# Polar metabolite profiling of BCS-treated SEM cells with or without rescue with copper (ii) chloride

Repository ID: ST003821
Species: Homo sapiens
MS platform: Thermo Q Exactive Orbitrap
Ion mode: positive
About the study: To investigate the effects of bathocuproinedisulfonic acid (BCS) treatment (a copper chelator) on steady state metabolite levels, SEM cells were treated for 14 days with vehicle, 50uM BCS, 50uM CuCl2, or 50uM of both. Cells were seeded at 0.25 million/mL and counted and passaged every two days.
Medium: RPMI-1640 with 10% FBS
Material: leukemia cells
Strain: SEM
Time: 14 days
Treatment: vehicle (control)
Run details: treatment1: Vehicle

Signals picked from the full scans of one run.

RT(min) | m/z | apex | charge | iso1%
6.04 | 176.139 | 8.4e5 | - | -
6.06 | 132.102 | 4.3e7 | 1 | 7
6.06 | 86.096 | 1.1e7 | 1 | 5
6.06 | 92.110 | 8.2e6 | - | -
6.08 | 346.148 | 8.1e5 | 1 | 17
6.11 | 139.119 | 3.8e7 | 1 | 0
6.11 | 138.116 | 1.3e6 | - | -
6.11 | 419.963 | 1.2e6 | - | -
6.13 | 120.065 | 4.0e6 | - | -
6.18 | 418.960 | 7.6e6 | - | -
6.18 | 90.055 | 4.9e6 | 1 | 3
6.18 | 814.928 | 4.2e6 | 1 | 33
6.18 | 149.023 | 2.1e6 | - | -
6.18 | 434.933 | 2.0e6 | 1 | 19
6.23 | 156.072 | 3.5e6 | - | -
6.26 | 150.058 | 2.3e6 | - | -
6.30 | 102.055 | 6.3e6 | 1 | 4
6.30 | 201.087 | 1.1e6 | - | -
6.33 | 171.113 | 2.2e6 | - | -
6.35 | 119.081 | 9.2e5 | - | -
6.40 | 150.058 | 1.0e7 | 1 | 6
6.40 | 231.097 | 1.2e6 | 1 | 12
6.45 | 133.032 | 4.4e6 | 1 | 5
6.48 | 156.072 | 3.2e7 | - | -
6.48 | 109.063 | 1.6e6 | - | -
6.48 | 158.068 | 1.5e6 | - | -
6.48 | 155.069 | 1.4e6 | - | -
6.50 | 138.049 | 1.1e7 | - | -
6.50 | 205.097 | 4.6e6 | 1 | 12
6.50 | 232.081 | 3.5e6 | 1 | 12
6.53 | 188.071 | 5.7e6 | 1 | 12
6.53 | 141.066 | 3.7e6 | 1 | 6
6.55 | 159.076 | 3.4e6 | 1 | 7
6.80 | 203.103 | 2.3e6 | 1 | 8
6.82 | 102.128 | 2.3e6 | 1 | 7
6.87 | 158.154 | 1.6e6 | - | -
6.92 | 161.165 | 8.1e5 | - | -
7.00 | 158.154 | 2.2e6 | 1 | 10
7.02 | 185.092 | 3.7e6 | 1 | 9
7.07 | 120.065 | 1.4e7 | 1 | 5
7.07 | 257.077 | 1.3e7 | 1 | 11
7.07 | 367.003 | 4.1e6 | 1 | 15
7.07 | 436.141 | 3.0e6 | 1 | 16
7.07 | 130.050 | 2.4e6 | - | -
7.07 | 388.986 | 2.2e6 | 1 | 14
7.07 | 219.097 | 1.4e6 | 1 | 9
7.07 | 167.081 | 1.1e6 | - | -
7.07 | 229.082 | 9.4e5 | 1 | 10
7.09 | 256.093 | 3.3e6 | 1 | 11
7.09 | 275.087 | 3.0e6 | 1 | 12
7.09 | 201.087 | 3.0e6 | 1 | 8
7.09 | 245.077 | 2.3e6 | 1 | 9
7.09 | 171.076 | 1.7e6 | 1 | 8
7.09 | 231.097 | 1.3e6 | 1 | 11
7.09 | 148.060 | 1.2e6 | - | -
7.09 | 168.029 | 1.2e6 | - | -
7.09 | 214.071 | 1.2e6 | 1 | 10
7.09 | 189.087 | 9.7e5 | - | -
7.09 | 154.050 | 9.0e5 | - | -
7.09 | 191.103 | 8.7e5 | - | -
7.12 | 157.061 | 7.6e6 | 1 | 6
7.12 | 139.050 | 4.3e6 | 1 | 6
7.12 | 303.081 | 4.1e6 | 1 | 13
7.12 | 217.082 | 1.4e6 | 1 | 7
7.12 | 234.097 | 1.1e6 | 1 | 10
7.14 | 124.100 | 1.8e7 | - | -
7.14 | 118.086 | 1.3e7 | 1 | 5
7.14 | 77.091 | 4.4e6 | - | -
7.14 | 173.056 | 2.6e6 | 1 | 6
7.14 | 72.081 | 1.5e6 | - | -
7.17 | 88.112 | 2.1e6 | - | -
7.19 | 215.102 | 8.9e5 | - | -
7.29 | 116.071 | 2.3e8 | 1 | 0
7.29 | 122.084 | 5.0e7 | - | -
7.29 | 117.074 | 1.3e7 | 1 | 2
7.29 | 70.065 | 5.0e6 | 1 | 5
7.29 | 75.075 | 2.2e6 | - | -
7.29 | 121.081 | 1.9e6 | - | -
7.29 | 144.982 | 1.6e6 | 1 | 6
7.29 | 296.130 | 9.5e5 | - | -
7.34 | 116.066 | 1.6e6 | - | -
7.36 | 117.074 | 1.1e7 | - | -
7.39 | 241.154 | 7.9e5 | 1 | 14
7.41 | 88.112 | 3.3e6 | 1 | 6
7.54 | 303.081 | 8.5e5 | 1 | 12
7.56 | 136.076 | 5.0e6 | 1 | 9
7.56 | 165.055 | 4.6e6 | 1 | 9
7.56 | 147.044 | 1.0e6 | - | -
7.59 | 192.108 | 3.5e7 | - | -
7.59 | 182.081 | 1.8e7 | 1 | 10
7.59 | 145.100 | 8.5e6 | - | -
7.59 | 174.085 | 8.0e6 | - | -
7.59 | 130.067 | 3.1e6 | - | -
7.59 | 191.105 | 2.1e6 | - | -
7.59 | 127.076 | 1.7e6 | - | -
7.59 | 123.044 | 1.5e6 | 1 | 7
7.61 | 256.093 | 1.2e7 | 1 | 11
7.61 | 189.087 | 1.1e7 | 1 | 7
7.61 | 171.076 | 4.9e6 | 1 | 7
7.61 | 206.102 | 2.0e6 | 1 | 7
